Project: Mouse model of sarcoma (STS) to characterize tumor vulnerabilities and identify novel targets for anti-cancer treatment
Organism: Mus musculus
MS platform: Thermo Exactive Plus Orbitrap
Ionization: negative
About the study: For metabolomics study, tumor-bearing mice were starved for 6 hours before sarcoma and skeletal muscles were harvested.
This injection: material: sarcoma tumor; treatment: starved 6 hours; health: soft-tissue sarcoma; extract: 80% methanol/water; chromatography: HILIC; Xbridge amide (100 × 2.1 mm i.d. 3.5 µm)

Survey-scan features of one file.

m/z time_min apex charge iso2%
164.021 1.87 1.6e5 - -
409.236 1.87 1.4e5 - -
261.222 1.87 1.2e5 1 -
249.150 1.87 1.1e5 - -
344.281 1.87 8.4e4 - -
435.252 1.87 7.4e4 - -
149.061 1.87 6.8e4 - -
309.222 1.87 6.5e4 - -
283.280 1.87 6.4e4 - -
130.066 1.87 5.9e4 - -
498.289 1.87 5.6e4 - -
352.223 1.87 5.2e4 - -
395.296 1.87 4.7e4 - -
439.306 1.87 4.1e4 - -
127.076 1.87 3.2e4 - -
309.171 1.87 3.1e4 - -
80.965 1.87 2.9e4 - -
169.087 1.87 2.1e4 - -
514.284 1.89 2.7e5 1 -
336.249 1.89 2.7e5 - -
159.060 1.89 2.6e5 - -
599.321 1.89 2.4e5 1 -
619.291 1.89 1.8e5 1 -
171.103 1.89 1.5e5 - -
188.072 1.89 1.3e5 - -
136.892 1.89 1.3e5 - -
159.103 1.89 9.2e4 - -
242.177 1.89 8.8e4 - -
200.129 1.89 7.1e4 - -
329.234 1.89 7.0e4 - -
568.269 1.89 6.9e4 - -
243.160 1.89 6.3e4 - -
621.336 1.89 6.0e4 - -
99.008 1.89 5.7e4 - -
165.056 1.89 5.2e4 - -
198.114 1.89 4.4e4 - -
142.020 1.89 4.2e4 - -
79.957 1.89 4.1e4 - -
201.150 1.89 3.6e4 - -
121.944 1.89 2.9e4 - -
225.113 1.89 2.7e4 - -
144.870 1.91 3.0e5 - -
115.040 1.91 2.8e5 - -
321.095 1.91 2.3e5 - -
117.019 1.91 2.2e5 - -
204.067 1.91 2.1e5 1 -
230.997 1.91 2.1e5 - -
189.004 1.91 1.9e5 - -
227.129 1.91 1.2e5 - -
132.868 1.91 1.1e5 - -
96.970 1.91 1.1e5 - -
236.093 1.91 9.5e4 - -
222.027 1.91 8.0e4 - -
134.865 1.91 8.0e4 - -
216.124 1.91 7.1e4 - -
215.129 1.91 7.0e4 - -
116.972 1.91 7.0e4 - -
161.009 1.91 6.9e4 - -
206.082 1.91 5.4e4 - -
220.065 1.91 5.1e4 - -
297.098 1.91 4.6e4 - -
157.087 1.91 4.6e4 - -
214.109 1.91 4.4e4 - -
114.056 1.91 3.3e4 - -
231.078 1.91 3.3e4 - -
118.970 1.91 3.0e4 - -
153.869 1.91 3.0e4 - -
252.088 1.91 2.9e4 - -
242.140 1.91 2.8e4 - -
286.002 1.91 2.5e4 - -
145.087 1.91 2.3e4 - -
261.134 1.91 1.7e4 - -
160.842 1.93 3.0e5 - -
110.926 1.93 1.4e5 - -
202.109 1.93 1.3e5 - -
159.015 1.93 1.2e5 - -
152.937 1.93 1.2e5 - -
174.993 1.93 1.1e5 - -
112.923 1.93 1.1e5 - -
164.836 1.93 8.7e4 - -
74.025 1.93 8.2e4 - -
129.019 1.93 6.8e4 - -
170.911 1.93 5.7e4 - -
78.959 1.93 5.6e4 - -
150.948 1.93 4.9e4 - -
136.863 1.93 3.4e4 - -
261.007 1.93 3.0e4 - -
268.031 1.93 2.5e4 - -
143.071 1.93 2.2e4 - -
215.010 1.93 2.2e4 - -
136.968 1.93 2.2e4 - -
158.847 1.93 2.2e4 - -
126.031 1.93 2.1e4 - -
115.076 1.95 3.4e5 1 -
123.902 1.95 2.2e5 - -
125.900 1.95 7.8e4 - -
170.082 1.95 5.3e4 - -
134.971 1.95 4.2e4 - -
142.070 1.95 2.6e4 - -
163.040 1.95 2.5e4 - -
113.024 1.95 2.0e4 - -
152.945 1.95 1.9e4 - -
74.033 1.95 1.7e4 - -
162.839 1.97 3.2e5 - -
176.981 1.97 2.9e5 1 47
78.919 1.97 1.8e5 - -
202.026 1.97 1.7e5 1 -
134.884 1.97 1.4e5 - -
171.015 1.97 1.4e5 - -
154.934 1.97 9.7e4 - -
99.009 1.97 8.9e4 - -
194.956 1.97 8.6e4 - -
162.842 1.97 8.2e4 - -
206.992 1.97 7.3e4 - -
135.895 1.97 6.0e4 - -
173.118 1.97 5.9e4 - -
89.052 1.97 5.2e4 - -
189.008 1.97 4.3e4 - -
127.897 1.97 3.8e4 - -
134.061 1.97 3.0e4 - -
175.025 1.97 2.9e4 - -
220.996 1.97 2.7e4 - -
199.098 1.97 2.2e4 - -
164.964 1.97 2.2e4 - -
140.919 1.97 2.2e4 - -
228.043 1.97 1.9e4 - -
144.870 1.99 3.9e5 - -
159.905 1.99 3.6e5 1 9
178.051 1.99 3.6e5 - -
192.959 1.99 2.4e5 - -
71.014 1.99 2.3e5 - -
146.971 1.99 1.5e5 1 47
247.014 1.99 1.3e5 - -
198.925 1.99 1.2e5 - -
146.983 1.99 1.2e5 - -
130.087 1.99 1.1e5 - -
171.028 1.99 1.1e5 - -
186.925 1.99 1.1e5 - -
231.036 1.99 1.0e5 - -
174.839 1.99 9.0e4 - -
210.942 1.99 8.8e4 - -
212.939 1.99 8.7e4 - -
259.941 1.99 8.0e4 - -
168.914 1.99 7.9e4 - -
164.840 1.99 7.2e4 - -
222.969 1.99 6.9e4 - -
171.889 1.99 6.6e4 - -
119.947 1.99 6.3e4 - -
172.842 1.99 6.3e4 - -
261.938 1.99 5.9e4 - -
188.093 1.99 5.7e4 - -
98.025 1.99 5.7e4 - -
237.961 1.99 5.3e4 - -
464.277 1.99 5.3e4 - -
237.002 1.99 5.0e4 - -
162.948 1.99 4.8e4 - -
176.837 1.99 4.5e4 - -
223.977 1.99 4.2e4 - -
173.886 1.99 4.1e4 - -
252.980 1.99 4.0e4 - -
186.941 1.99 3.6e4 - -
262.784 1.99 3.5e4 - -
156.991 1.99 3.3e4 - -
204.825 1.99 3.3e4 - -
202.828 1.99 2.9e4 - -
239.000 1.99 2.8e4 - -
206.822 1.99 1.9e4 - -
361.271 1.99 1.5e4 - -
173.013 1.99 1.2e4 - -
158.082 2.01 2.5e5 1 -
101.061 2.01 1.6e5 - -
124.007 2.01 1.5e5 - -
384.312 2.01 1.4e5 1 -
388.307 2.01 5.2e4 - -
201.038 2.01 4.8e4 - -
340.286 2.01 3.7e4 - -
277.156 2.01 3.1e4 - -
166.836 2.01 2.8e4 - -
285.020 2.01 2.2e4 - -
150.861 2.01 1.8e4 - -
465.323 2.03 1.7e4 - -
316.242 2.03 1.6e4 - -
150.887 2.05 2.2e4 - -
136.877 2.07 8.1e4 - -
152.884 2.07 3.2e4 - -
185.155 2.07 1.5e4 - -
389.291 2.09 3.9e5 1 5
415.307 2.09 2.3e5 1 -
365.247 2.09 9.2e4 1 34
301.254 2.09 6.9e4 - -
391.263 2.09 5.7e4 1 39
75.009 2.09 5.1e4 - -
319.242 2.09 4.7e4 1 36
360.268 2.09 4.5e4 - -
140.873 2.09 3.8e4 - -
223.997 2.09 2.9e4 - -
263.041 2.09 2.6e4 - -
160.040 2.09 1.8e4 - -
268.801 2.09 1.7e4 - -
304.229 2.09 1.7e4 - -
158.912 2.09 1.4e4 - -
173.009 2.11 3.2e5 - -
310.283 2.11 9.8e4 - -
298.990 2.11 9.1e4 - -
118.059 2.11 6.7e4 - -
178.000 2.11 3.2e4 - -
124.988 2.11 3.0e4 - -
222.011 2.11 2.2e4 - -
461.089 2.11 2.0e4 - -
113.055 2.11 1.6e4 - -
136.017 2.11 1.5e4 - -
71.014 2.13 3.1e5 - -
96.922 2.13 1.3e5 - -
138.875 2.13 1.0e5 - -
182.825 2.13 2.4e4 - -
319.140 2.13 1.7e4 - -
293.081 2.13 1.7e4 - -
148.864 2.15 1.7e5 - -
116.072 2.15 5.5e4 - -
166.835 2.15 1.6e4 - -
218.914 2.15 1.6e4 - -
220.911 2.15 1.4e4 - -
243.171 2.15 1.3e4 - -
145.051 2.17 1.2e5 - -
182.937 2.17 2.9e4 - -
295.112 2.17 2.1e4 - -
306.040 2.17 1.6e4 - -
78.919 2.19 2.9e5 - -
112.988 2.19 1.0e5 - -
125.900 2.19 3.6e4 - -
267.081 2.19 3.4e4 - -
234.158 2.19 1.9e4 - -
107.050 2.19 1.6e4 - -
411.270 2.19 1.3e4 - -
73.029 2.21 3.8e5 - -
326.307 2.21 3.5e5 1 -
208.986 2.21 3.3e5 1 31
283.083 2.21 2.3e5 1 -
205.035 2.21 2.3e5 1 -
181.051 2.21 1.9e5 1 -
293.033 2.21 1.8e5 - -
372.312 2.21 1.3e5 1 -
186.046 2.21 1.2e5 - -
187.098 2.21 9.7e4 - -
85.029 2.21 8.8e4 - -
137.036 2.21 6.9e4 - -
190.054 2.21 5.3e4 - -
433.317 2.21 5.2e4 - -
176.039 2.21 4.6e4 - -
409.273 2.21 4.5e4 - -
228.000 2.21 4.0e4 - -
188.045 2.21 3.3e4 - -
221.030 2.21 3.1e4 - -
222.077 2.21 3.0e4 - -
167.035 2.21 2.9e4 - -
610.580 2.21 2.9e4 - -
335.296 2.21 2.3e4 - -
174.013 2.21 2.3e4 - -
90.572 2.21 1.5e4 - -
229.997 2.21 1.5e4 - -
167.018 2.21 9.7e3 - -
416.338 2.23 2.3e5 1 -
204.030 2.23 5.5e4 - -
179.054 2.23 4.3e4 - -
96.584 2.23 3.3e4 - -
192.034 2.23 2.5e4 - -
420.348 2.23 2.2e4 - -
329.270 2.23 2.1e4 - -
373.296 2.23 2.0e4 - -
125.024 2.23 1.8e4 - -
96.009 2.23 1.4e4 - -
121.041 2.25 6.1e4 - -
190.051 2.25 1.2e4 - -
738.347 2.27 2.5e4 - -
269.067 2.29 4.5e4 - -
368.317 2.29 2.6e4 - -
263.059 2.29 2.4e4 - -
483.380 2.29 2.1e4 - -
459.336 2.29 2.0e4 - -
416.022 2.29 1.3e4 - -
71.014 2.31 3.1e5 - -
297.280 2.31 8.2e4 1 -
159.064 2.31 4.4e4 - -
423.327 2.31 3.7e4 1 -
93.046 2.31 2.9e4 - -
165.041 2.31 1.8e4 - -
344.273 2.31 1.6e4 - -
417.322 2.33 2.8e5 1 -
461.348 2.33 4.2e4 - -
172.142 2.33 2.3e4 - -
766.381 2.33 1.4e4 - -
142.973 2.35 7.8e4 - -
140.976 2.35 6.6e4 - -
72.943 2.35 6.5e4 - -
301.254 2.35 5.8e4 - -
195.976 2.35 3.1e4 - -
323.296 2.35 2.9e4 - -
89.970 2.35 2.9e4 - -
123.949 2.35 2.5e4 - -
393.278 2.37 2.9e5 1 35
116.928 2.37 2.3e5 - -
89.033 2.37 2.1e5 - -
437.304 2.37 1.9e5 1 32
88.996 2.37 1.7e5 - -
108.902 2.37 1.2e5 - -
70.946 2.37 8.0e4 - -
144.067 2.37 7.8e4 - -
110.899 2.37 7.3e4 - -
87.973 2.37 4.2e4 - -
193.979 2.37 2.7e4 - -
144.970 2.37 2.7e4 - -
74.940 2.37 2.6e4 - -
197.973 2.37 2.5e4 - -
142.051 2.37 2.3e4 - -
209.024 2.37 1.8e4 - -
165.019 2.39 5.0e4 - -
115.921 2.39 3.7e4 - -
110.976 2.41 2.3e4 - -
325.184 2.43 9.1e4 - -
153.982 2.43 8.8e4 - -
172.991 2.43 7.4e4 - -
167.013 2.43 5.8e4 - -
125.995 2.43 5.6e4 - -
223.039 2.43 5.4e4 - -
212.002 2.43 3.5e4 - -
95.976 2.43 3.0e4 - -
187.007 2.43 2.8e4 - -
751.532 2.43 2.6e4 - -
118.927 2.43 2.4e4 - -
99.926 2.43 1.8e4 - -
94.981 2.45 2.5e5 - -
390.315 2.45 2.3e5 1 35
114.936 2.45 2.0e5 - -
201.038 2.45 1.7e5 1 -
155.002 2.45 1.3e5 - -
125.001 2.45 1.3e5 - -
112.955 2.45 9.9e4 - -
311.169 2.45 9.6e4 1 -
116.934 2.45 9.1e4 - -
240.000 2.45 7.8e4 - -
117.929 2.45 4.7e4 - -
124.971 2.45 3.9e4 - -
297.153 2.45 3.9e4 - -
106.981 2.45 3.6e4 - -
372.304 2.45 3.2e4 - -
301.043 2.45 3.1e4 - -
160.911 2.45 3.0e4 - -
223.997 2.45 2.7e4 - -
675.500 2.45 2.6e4 - -
82.954 2.45 2.5e4 - -
95.952 2.47 2.0e5 - -
89.052 2.47 1.7e5 - -
140.986 2.47 8.1e4 - -
701.515 2.47 8.1e4 1 -
148.980 2.47 4.2e4 - -
339.200 2.47 4.1e4 - -
89.009 2.47 4.0e4 - -
130.051 2.47 2.6e4 - -
169.018 2.47 2.3e4 - -
123.979 2.47 2.3e4 - -
130.993 2.47 1.4e4 - -
89.017 2.49 1.2e5 - -
182.013 2.49 1.0e4 - -
189.004 2.51 7.8e4 - -
161.009 2.51 5.7e4 - -
311.296 2.51 3.5e4 - -
398.320 2.51 2.6e4 - -
248.973 2.51 1.9e4 - -
373.288 2.51 1.9e4 - -
167.017 2.51 1.8e4 - -
453.156 2.51 1.8e4 - -
253.050 2.51 9.4e3 - -
124.007 2.53 3.2e5 - -
88.997 2.53 1.9e5 - -
152.002 2.53 1.6e5 - -
126.905 2.53 1.3e5 - -
126.987 2.53 1.3e5 - -
79.957 2.53 9.8e4 - -
198.024 2.53 6.4e4 - -
178.018 2.53 5.2e4 - -
158.912 2.53 3.4e4 - -
195.976 2.53 3.4e4 - -
742.334 2.53 2.8e4 - -
125.900 2.53 2.6e4 - -
125.991 2.53 2.5e4 - -
326.188 2.53 2.3e4 - -
211.001 2.53 2.1e4 - -
230.997 2.53 2.1e4 - -
146.054 2.53 2.0e4 - -
125.929 2.55 6.0e4 - -
72.993 2.55 5.3e4 - -
131.035 2.55 4.0e4 - -
204.067 2.55 3.0e4 - -
151.007 2.55 2.3e4 - -
174.023 2.55 2.2e4 - -
173.005 2.55 1.1e4 - -
116.004 2.55 1.0e4 - -
302.035 2.55 9.9e3 - -
300.040 2.57 3.2e5 - -
146.983 2.57 1.0e5 - -
